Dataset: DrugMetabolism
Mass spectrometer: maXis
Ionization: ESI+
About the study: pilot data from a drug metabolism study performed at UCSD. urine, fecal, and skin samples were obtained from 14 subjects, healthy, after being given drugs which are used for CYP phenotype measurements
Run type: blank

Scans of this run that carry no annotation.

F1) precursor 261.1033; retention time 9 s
> 191.1009 32
> 219.0190 38
> 225.1185 35
> 236.8814 38
> 238.9921 100

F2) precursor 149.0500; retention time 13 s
> 105.0285 100
> 125.5270 25
> 131.9969 23

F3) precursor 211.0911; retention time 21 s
> 105.0304 18
> 135.0746 8
> 149.0250 5
> 149.0573 100
> 152.9978 7
> 170.1026 6
> 172.0925 9
> 175.1591 7
> 191.9363 7
> 193.9951 9
> 211.0877 6

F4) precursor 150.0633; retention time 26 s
> 105.0312 100

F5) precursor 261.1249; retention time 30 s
> 130.9972 51
> 144.9940 74
> 172.1044 100
> 174.9695 63
> 184.9792 46
> 186.9848 71
> 209.9276 60
> 219.0127 80
> 219.0360 54
> 238.0029 51

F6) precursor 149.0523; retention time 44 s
> 105.0305 100
> 105.1023 16
> 128.0190 16
> 128.9646 18
> 130.9628 19
> 142.9827 26

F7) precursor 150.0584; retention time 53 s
> 105.0310 100
> 122.0163 38
> 150.0623 28

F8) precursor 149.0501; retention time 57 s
> 105.0272 100
> 142.1588 21

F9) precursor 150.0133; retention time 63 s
> 105.0311 100
> 105.9552 55
> 106.0347 63
> 107.9482 37
> 121.0972 49
> 132.0034 39
> 150.0148 35

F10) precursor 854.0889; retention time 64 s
> 233.0775 100
> 233.8436 3
> 234.0809 12
> 264.9911 6
> 337.1062 3
> 365.1340 4
> 379.1259 4
> 401.0861 4
> 495.4975 4
> 554.3929 4
> 597.9398 4
> 601.1811 4
> 606.6336 4
> 607.1328 5
> 622.0172 14
> 628.7751 4
> 684.3157 4
> 715.9745 4
> 769.4712 4
> 777.0585 5

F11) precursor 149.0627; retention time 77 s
> 96.9878 14
> 105.0317 100
> 106.0163 14
> 106.0328 25
> 116.9701 15
> 122.0146 26
> 130.0064 20
> 132.0003 42

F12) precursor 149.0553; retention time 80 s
> 105.0264 15
> 140.0157 8
> 149.0562 100

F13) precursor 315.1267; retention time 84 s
> 105.0257 11
> 149.0572 100
> 150.0619 14
> 152.9790 3
> 163.0683 3
> 167.9741 4
> 220.0932 3
> 233.0794 2
> 270.9213 5
> 291.0437 3
> 294.9655 3
> 305.1233 2

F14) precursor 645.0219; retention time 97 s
> 183.9547 13
> 199.1412 16
> 272.9714 9
> 337.0841 12
> 351.8921 12
> 377.2401 13
> 379.8006 10
> 407.1638 8
> 429.9322 16
> 480.1397 17
> 489.9496 10
> 534.8074 12
> 566.4504 11
> 583.8465 9
> 603.0149 9
> 622.0774 9
> 642.0366 11
> 645.0168 100

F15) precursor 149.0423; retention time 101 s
> 105.0294 100
> 107.9445 17

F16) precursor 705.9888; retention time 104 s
> 86.0900 12
> 368.9995 7
> 389.1707 5
> 437.7410 7
> 503.1479 7
> 520.3752 10
> 527.5385 5
> 538.9383 5
> 539.8771 6
> 557.8342 5
> 564.7390 6
> 578.3812 7
> 622.0306 8
> 642.2059 9
> 644.0151 100
> 645.0103 16
> 645.9854 7
> 653.8537 8
> 662.0090 5
> 686.9996 8
> 691.8939 7
> 705.9791 9

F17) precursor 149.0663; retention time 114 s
> 103.9991 12
> 105.0291 100
> 108.0204 21

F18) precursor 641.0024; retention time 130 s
> 157.1034 49
> 237.1493 62
> 274.0056 92
> 313.7983 78
> 341.0940 65
> 350.9898 65
> 365.1289 65
> 384.0634 46
> 389.2137 100
> 427.1009 95
> 448.0203 51
> 463.0600 46
> 483.4314 57
> 486.0883 100
> 492.8118 65
> 508.9056 49
> 538.5674 76
> 570.4470 54
> 607.0646 57
> 608.2026 89
> 632.7858 46
> 635.4282 46

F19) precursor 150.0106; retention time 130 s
> 105.0279 26
> 122.0154 25
> 131.9478 21
> 150.0123 100

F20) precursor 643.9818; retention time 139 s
> 297.1093 46
> 313.1649 31
> 337.1032 44
> 357.1963 43
> 417.9377 39
> 480.4494 32
> 481.8134 33
> 482.9821 69
> 488.0551 36
> 497.9558 43
> 508.1743 33
> 512.9365 33
> 516.0632 42
> 531.4581 49
> 552.5112 39
> 573.5643 44
> 578.3529 44
> 581.9885 40
> 602.0212 100
> 641.0017 46
> 641.2232 44
> 641.5080 33

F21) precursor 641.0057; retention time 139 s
> 180.0012 36
> 227.0071 47
> 257.0806 48
> 258.9712 52
> 294.1455 41
> 325.1987 60
> 417.7945 40
> 431.4243 52
> 435.0976 50
> 456.9696 38
> 468.3607 41
> 494.9278 38
> 507.9110 40
> 522.4882 40
> 523.5499 43
> 537.3930 38
> 561.9216 86
> 578.5046 59
> 582.0128 40
> 593.4910 48
> 602.0139 100
> 641.0120 55

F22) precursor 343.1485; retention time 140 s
> 105.0305 5
> 113.1052 5
> 149.0145 7
> 163.0202 11
> 163.0748 100
> 164.0798 7
> 200.9528 6
> 238.0896 7
> 243.9987 6
> 244.9500 7
> 247.2808 7
> 247.9903 11
> 258.9797 8
> 274.9165 9
> 277.0343 6
> 295.9407 7
> 301.0551 5
> 341.2630 13

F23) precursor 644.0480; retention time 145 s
> 120.9689 29
> 249.9942 35
> 284.9596 34
> 312.0265 37
> 331.2144 43
> 333.1698 28
> 349.7917 34
> 365.1108 34
> 434.4554 26
> 436.9199 38
> 438.4336 49
> 463.3597 51
> 475.4370 28
> 480.8513 31
> 500.3410 31
> 520.8971 38
> 540.0031 31
> 544.9661 28
> 575.0858 32
> 602.0216 100
> 640.9911 38
> 642.0253 49

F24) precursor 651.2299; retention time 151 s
> 83.0168 7
> 257.9716 7
> 337.0431 10
> 337.1058 100
> 338.1121 37
> 339.1129 10
> 360.0181 11
> 404.9654 8
> 427.9445 7
> 428.8952 9
> 437.4800 7
> 452.9591 7
> 460.8815 6
> 473.9095 6
> 495.9855 7
> 502.9562 7
> 556.8672 7
> 564.5693 8
> 565.2260 7
> 593.9100 7
> 598.9613 7
> 621.9195 7

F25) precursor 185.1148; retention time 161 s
> 77.0310 11
> 100.9626 7
> 107.0517 6
> 112.9462 6
> 113.9601 6
> 115.9613 13
> 116.9963 5
> 128.9500 11
> 130.9637 8
> 142.9618 6
> 144.9654 6
> 149.1277 7
> 156.9763 8
> 161.9696 7
> 162.0164 5
> 163.1065 11
> 163.9367 9
> 166.9401 8
> 167.0571 8
> 181.9493 8
> 182.1339 8
> 185.1130 100

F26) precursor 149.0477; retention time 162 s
> 105.0320 100
> 107.0012 68
> 134.9550 45
> 138.0400 57

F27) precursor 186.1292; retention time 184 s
> 75.0460 6
> 84.9560 7
> 99.0554 8
> 127.0946 20
> 129.0269 5
> 131.9722 7
> 133.9469 8
> 143.9942 5
> 145.1069 14
> 146.9554 7
> 162.0082 8
> 163.1134 100
> 163.9416 6
> 163.9705 8
> 164.0582 8
> 179.9418 5
> 181.1213 9
> 186.1321 5

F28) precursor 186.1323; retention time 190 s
> 89.0354 24
> 93.0328 16
> 99.0605 8
> 104.9417 8
> 107.0468 8
> 115.0371 11
> 117.9335 10
> 120.9807 8
> 126.9508 7
> 127.0889 15
> 127.9606 11
> 138.9920 7
> 145.1071 13
> 145.9271 8
> 146.9576 12
> 147.0827 10
> 161.9467 8
> 163.1134 100
> 163.9342 15
> 164.1158 8
> 181.1261 29
> 181.9517 10

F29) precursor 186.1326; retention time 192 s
> 74.9271 7
> 82.0687 8
> 90.9413 8
> 107.0492 6
> 118.9985 9
> 127.0878 21
> 130.9819 9
> 139.9971 6
> 145.1023 28
> 153.0233 7
> 161.9298 7
> 162.9990 10
> 163.1125 100
> 163.9272 9
> 163.9489 5
> 179.1080 7
> 181.1276 18
> 181.9500 20
> 182.1223 7
> 186.1362 13

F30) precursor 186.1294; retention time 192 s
> 83.0848 7
> 99.0586 5
> 109.0268 8
> 116.0040 6
> 127.0906 18
> 128.0951 5
> 128.9462 5
> 143.9602 5
> 144.9127 6
> 145.1049 9
> 146.1001 6
> 147.1024 5
> 159.9617 9
> 163.0308 6
> 163.1125 100
> 163.9369 10
> 164.1172 6
> 172.0715 6
> 173.1053 6
> 181.1244 36
> 181.9462 22
> 186.1256 16
